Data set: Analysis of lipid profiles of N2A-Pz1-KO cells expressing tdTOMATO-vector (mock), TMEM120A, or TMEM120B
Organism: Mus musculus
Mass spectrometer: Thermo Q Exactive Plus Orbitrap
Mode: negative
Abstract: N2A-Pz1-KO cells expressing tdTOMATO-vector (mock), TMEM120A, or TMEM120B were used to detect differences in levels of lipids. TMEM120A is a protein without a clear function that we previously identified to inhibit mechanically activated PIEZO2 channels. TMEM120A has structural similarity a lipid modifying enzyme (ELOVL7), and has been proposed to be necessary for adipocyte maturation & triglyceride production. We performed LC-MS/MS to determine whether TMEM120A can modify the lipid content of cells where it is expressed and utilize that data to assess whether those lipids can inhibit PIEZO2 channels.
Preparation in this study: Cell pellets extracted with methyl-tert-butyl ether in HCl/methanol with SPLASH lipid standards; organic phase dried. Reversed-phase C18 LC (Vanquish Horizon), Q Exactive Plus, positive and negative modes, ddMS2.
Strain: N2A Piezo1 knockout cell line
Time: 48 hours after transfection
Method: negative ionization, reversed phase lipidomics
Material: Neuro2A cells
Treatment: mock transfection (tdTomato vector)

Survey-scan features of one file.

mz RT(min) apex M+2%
513.4886 13.60 1.9e5 -
699.4796 13.60 1.8e5 -
432.8677 13.60 1.0e5 -
511.4841 13.60 1.0e5 -
650.4037 13.60 9.8e4 -
448.3489 13.60 6.3e4 -
313.0784 13.61 1.1e5 -
634.4090 13.61 1.1e5 -
745.5395 13.61 8.2e4 -
201.0254 13.61 6.4e4 -
520.3510 13.61 5.7e4 -
702.5449 13.61 5.7e4 -
764.9700 13.61 4.8e4 -
702.5078 13.62 1.9e5 -
851.6042 13.62 1.8e5 -
786.6124 13.62 1.5e5 -
1129.7459 13.62 1.4e5 -
884.6027 13.62 9.4e4 -
948.6583 13.62 9.2e4 -
651.9119 13.62 9.1e4 -
822.5283 13.62 7.3e4 -
1155.2546 13.62 6.5e4 -
1143.7570 13.63 2.3e5 -
239.0597 13.63 1.2e5 -
952.2904 13.64 2.4e5 -
1144.2589 13.64 1.2e5 -
952.2672 13.64 1.2e5 -
1098.9082 13.64 1.1e5 -
777.5293 13.64 9.5e4 -
625.4969 13.64 6.1e4 -
318.9045 13.64 5.7e4 -
881.6133 13.65 3.8e5 -
764.5829 13.65 2.4e5 -
1164.7561 13.65 1.2e5 -
718.5392 13.65 7.5e4 -
241.0197 13.65 6.7e4 -
1043.8476 13.65 5.7e4 -
421.4050 13.65 5.3e4 -
1142.7532 13.66 2.4e5 -
445.3513 13.66 9.6e4 -
885.6058 13.66 7.3e4 -
983.6048 13.66 7.1e4 -
239.0956 13.66 6.4e4 -
815.6307 13.66 4.0e5 -
471.3669 13.66 1.1e5 -
461.0145 13.66 6.8e4 -
537.4982 13.66 6.0e4 -
491.4079 13.66 5.4e4 -
609.9021 13.67 1.1e5 -
817.8527 13.67 9.1e4 -
1143.2549 13.68 3.6e5 -
515.4296 13.68 8.7e4 -
822.5709 13.69 3.0e5 -
1163.7525 13.69 1.6e5 -
797.5512 13.69 1.0e5 -
982.6015 13.69 7.7e4 -
537.5075 13.70 1.5e5 -
204.9403 13.70 5.6e4 -
411.3842 13.71 2.9e5 -
581.3710 13.71 1.2e5 -
688.5379 13.71 1.0e5 -
877.6195 13.72 1.7e5 -
820.7776 13.72 1.1e5 -
758.2906 13.72 1.1e5 -
482.3274 13.72 1.1e5 -
495.4779 13.72 7.8e4 -
288.9977 13.72 7.6e4 -
241.1809 13.72 6.9e4 -
391.3580 13.73 3.6e5 -
1014.5298 13.73 3.4e5 -
744.5560 13.73 3.0e5 -
678.5561 13.73 2.0e5 -
776.5262 13.73 1.7e5 -
960.6569 13.73 1.1e5 -
962.1679 13.73 1.0e5 -
698.5144 13.73 9.6e4 -
814.5428 13.73 9.1e4 -
1042.8443 13.73 8.9e4 -
536.5044 13.73 3.3e5 -
662.5595 13.73 1.5e5 -
1155.7615 13.73 1.4e5 -
787.6159 13.73 1.0e5 -
279.1634 13.73 6.5e4 -
817.6366 13.73 6.5e4 -
1042.5605 13.74 3.2e5 -
233.1546 13.74 1.2e5 -
213.1496 13.74 1.1e5 -
823.6075 13.74 9.4e4 -
571.4577 13.74 8.5e4 -
1156.2616 13.74 8.3e4 -
792.7475 13.74 6.9e4 -
207.0120 13.74 5.5e4 -
778.5417 13.75 3.2e5 -
241.2173 13.75 2.9e5 -
536.4945 13.75 1.8e5 -
961.6655 13.75 1.7e5 -
848.5883 13.75 1.5e5 -
776.5546 13.75 1.5e5 -
297.2433 13.75 1.4e5 -
805.6076 13.75 7.4e4 -
267.1600 13.75 6.7e4 -
677.5527 13.76 2.9e5 -
729.5272 13.76 2.7e5 -
974.6735 13.76 1.8e5 -
411.4116 13.76 1.2e5 -
594.3789 13.76 1.1e5 -
267.1436 13.76 1.1e5 -
343.2851 13.76 1.0e5 -
253.1444 13.76 8.9e4 -
788.9775 13.76 7.3e4 -
250.1448 13.77 3.0e5 -
661.5560 13.77 2.4e5 -
745.5575 13.77 2.0e5 -
819.0554 13.77 2.0e5 -
310.2750 13.77 1.9e5 -
581.8734 13.77 1.6e5 -
213.1860 13.77 1.4e5 -
801.5865 13.77 1.2e5 -
392.3613 13.77 1.0e5 -
961.0223 13.77 9.7e4 -
778.2985 13.77 9.3e4 -
802.5432 13.77 8.7e4 -
256.2396 13.77 8.6e4 -
804.6340 13.77 7.8e4 -
798.3040 13.77 7.1e4 -
772.5667 13.77 6.1e4 -
1015.5338 13.78 1.8e5 -
822.3209 13.78 1.2e5 -
241.1445 13.78 9.0e4 -
883.3363 13.78 8.3e4 -
243.1793 13.78 7.9e4 -
412.2855 13.78 7.8e4 -
906.6260 13.79 3.6e5 -
770.5718 13.79 2.0e5 -
1043.5642 13.79 2.0e5 -
904.2886 13.79 1.3e5 -
663.5720 13.79 1.3e5 -
389.2694 13.79 7.2e4 -
563.5045 13.79 6.6e4 -
453.3947 13.79 3.0e5 -
798.5285 13.79 2.5e5 -
424.4238 13.79 2.0e5 -
661.5175 13.79 1.2e5 -
421.4049 13.79 1.2e5 -
389.2890 13.79 9.5e4 -
533.9997 13.79 8.6e4 -
698.2698 13.80 2.3e5 -
688.5298 13.80 1.8e5 -
991.2712 13.80 1.7e5 -
687.5347 13.80 1.6e5 -
257.2393 13.80 1.2e5 -
1178.7880 13.80 1.0e5 -
382.3769 13.80 9.6e4 -
746.5551 13.80 9.2e4 -
845.3905 13.80 6.7e4 -
862.5560 13.80 5.8e4 -
905.6704 13.81 2.0e5 -
974.1723 13.81 1.6e5 -
803.6310 13.81 1.3e5 -
211.0975 13.81 1.2e5 -
313.1644 13.81 9.4e4 -
315.2538 13.81 7.7e4 -
950.6162 13.81 6.9e4 -
280.2362 13.81 6.7e4 -
1044.5674 13.81 5.4e4 -
203.0332 13.82 4.0e5 -
893.6140 13.82 3.9e5 -
880.6314 13.82 1.2e5 -
599.5449 13.82 1.1e5 -
271.2278 13.82 8.4e4 -
623.5450 13.83 2.8e5 -
907.6281 13.83 2.5e5 -
903.6343 13.83 7.1e4 -
904.6666 13.84 3.1e5 -
990.2673 13.84 2.8e5 -
816.6143 13.84 2.5e5 -
856.6105 13.84 2.3e5 -
293.1792 13.84 1.5e5 -
765.5867 13.84 1.3e5 -
689.5336 13.84 1.2e5 -
806.5351 13.84 6.9e4 -
201.0769 13.84 4.8e4 -
381.3736 13.85 3.6e5 -
292.0250 13.85 1.3e5 -
975.1754 13.85 1.1e5 -
866.6506 13.85 1.1e5 -
379.3580 13.86 3.2e5 -
919.6291 13.86 1.8e5 -
763.9684 13.86 1.3e5 -
712.5300 13.86 8.0e4 -
664.5748 13.86 8.0e4 -
860.6033 13.86 3.5e5 -
473.3996 13.86 2.0e5 -
840.6160 13.86 1.7e5 -
729.5447 13.86 1.4e5 -
624.5479 13.86 1.0e5 -
293.1756 13.86 9.9e4 -
1189.7661 13.86 9.1e4 -
847.3458 13.86 7.8e4 -
910.6174 13.86 6.2e4 -
